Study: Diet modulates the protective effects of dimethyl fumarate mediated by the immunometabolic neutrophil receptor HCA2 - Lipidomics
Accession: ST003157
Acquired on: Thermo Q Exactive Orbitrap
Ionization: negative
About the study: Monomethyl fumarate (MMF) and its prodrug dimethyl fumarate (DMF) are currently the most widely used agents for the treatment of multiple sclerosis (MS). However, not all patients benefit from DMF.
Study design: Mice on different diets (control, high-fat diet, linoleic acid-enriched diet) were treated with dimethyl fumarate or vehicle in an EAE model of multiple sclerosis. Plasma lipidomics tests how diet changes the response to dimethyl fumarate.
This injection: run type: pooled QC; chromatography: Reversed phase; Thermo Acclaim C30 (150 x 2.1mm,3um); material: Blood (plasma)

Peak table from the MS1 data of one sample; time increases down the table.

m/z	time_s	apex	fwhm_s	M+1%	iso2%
1064.507	729	9.0e4	8	53	-
1132.493	729	5.1e4	8	-	-
1565.966	729	4.0e4	11	-	-
957.574	731	4.0e5	11	56	-
836.546	731	2.4e5	11	44	-
1025.562	731	2.0e5	11	51	-
1161.537	731	8.7e4	8	54	-
872.565	731	8.5e4	26	-	-
730.544	731	7.5e4	11	-	-
1238.521	731	6.0e4	23	-	-
429.152	731	4.5e4	14	-	-
768.521	733	2.1e5	15	43	-
1093.551	733	1.4e5	11	51	-
904.534	733	1.1e5	9	-	-
836.509	733	1.1e5	11	-	-
756.594	733	1.1e5	15	33	-
972.525	733	8.5e4	11	-	-
904.495	733	6.9e4	9	-	-
588.900	733	6.7e4	14	-	-
952.588	733	6.3e4	11	75	-
520.912	733	6.2e4	11	-	-
885.604	733	6.2e4	14	-	-
1020.578	733	6.0e4	9	-	-
1229.525	733	5.5e4	9	-	-
1306.506	733	5.2e4	9	-	-
1657.154	733	4.6e4	9	-	-
972.481	733	3.5e4	9	-	-
912.539	735	6.5e5	12	58	-
980.527	735	4.6e5	12	53	-
1048.515	735	3.0e5	12	53	-
1116.502	735	1.9e5	9	54	-
1184.489	735	1.1e5	9	-	-
854.556	735	9.6e4	12	-	-
834.524	735	9.1e4	9	-	-
934.618	735	7.6e4	12	-	-
656.888	735	5.1e4	11	-	-
866.631	738	5.4e5	21	54	-
738.511	738	4.4e5	14	47	-
956.679	738	3.4e5	14	66	-
1184.549	738	1.6e5	21	-	-
786.568	741	6.9e5	17	53	-
980.585	741	6.5e5	19	54	-
834.570	741	6.1e5	21	52	-
908.602	741	5.4e5	19	51	12
726.547	741	4.3e5	18	49	-
814.600	741	4.1e5	18	44	-
1048.574	741	3.6e5	21	52	-
976.591	741	2.6e5	16	65	-
1116.560	741	2.3e5	14	45	-
1086.589	741	2.1e5	22	57	-
1022.499	741	1.9e5	16	-	-
1044.576	741	1.6e5	22	-	-
1154.578	741	8.6e4	24	-	-
1616.865	744	6.8e5	19	114	47
886.522	744	6.2e5	13	51	-
822.604	744	6.1e5	16	57	-
780.594	744	6.0e5	16	36	-
1549.381	744	5.6e5	13	-	-
1514.884	744	5.6e5	10	153	-
343.995	744	5.3e5	66	-	-
982.693	744	4.2e5	13	57	-
764.527	744	4.0e5	13	58	-
1018.602	744	3.9e5	22	66	-
954.510	744	3.7e5	16	54	-
2280.493	744	3.2e5	13	145	107
1583.374	744	3.2e5	13	45	-
1522.901	744	3.0e5	13	68	-
1583.873	744	2.3e5	13	-	-
1684.854	744	2.0e5	19	93	46
2277.499	744	1.7e5	16	-	-
1588.167	744	1.7e5	13	77	-
1562.896	744	1.7e5	13	82	-
315.042	744	1.6e5	26	-	-
325.185	744	1.5e5	22	-	-
370.225	744	1.5e5	13	-	-
1570.052	744	1.5e5	19	-	-
1900.203	744	1.4e5	13	-	-
1915.188	744	1.4e5	13	104	-
896.641	744	1.2e5	19	-	-
870.551	744	1.2e5	19	-	-
835.526	744	1.2e5	12	-	-
1399.872	744	1.0e5	13	-	-
2418.454	744	9.6e4	13	-	-
311.169	744	8.7e4	16	-	-
1984.168	744	8.6e4	19	-	-
339.201	744	8.1e4	37	-	-
1683.247	744	7.8e4	13	-	-
756.557	744	7.7e4	17	-	-
1168.751	747	3.8e5	13	157	-
1887.197	747	3.7e5	13	59	-
780.557	747	3.7e5	16	-	-
1562.152	747	3.7e5	21	103	54
293.176	747	3.6e5	32	-	-
1656.223	747	3.0e5	16	123	80
1694.236	747	2.9e5	13	105	48
2360.479	747	2.9e5	16	155	-
1921.190	747	2.8e5	13	-	-
1575.055	747	2.5e5	13	-	-
1481.088	747	2.5e5	16	84	-
1724.209	747	2.1e5	16	126	94
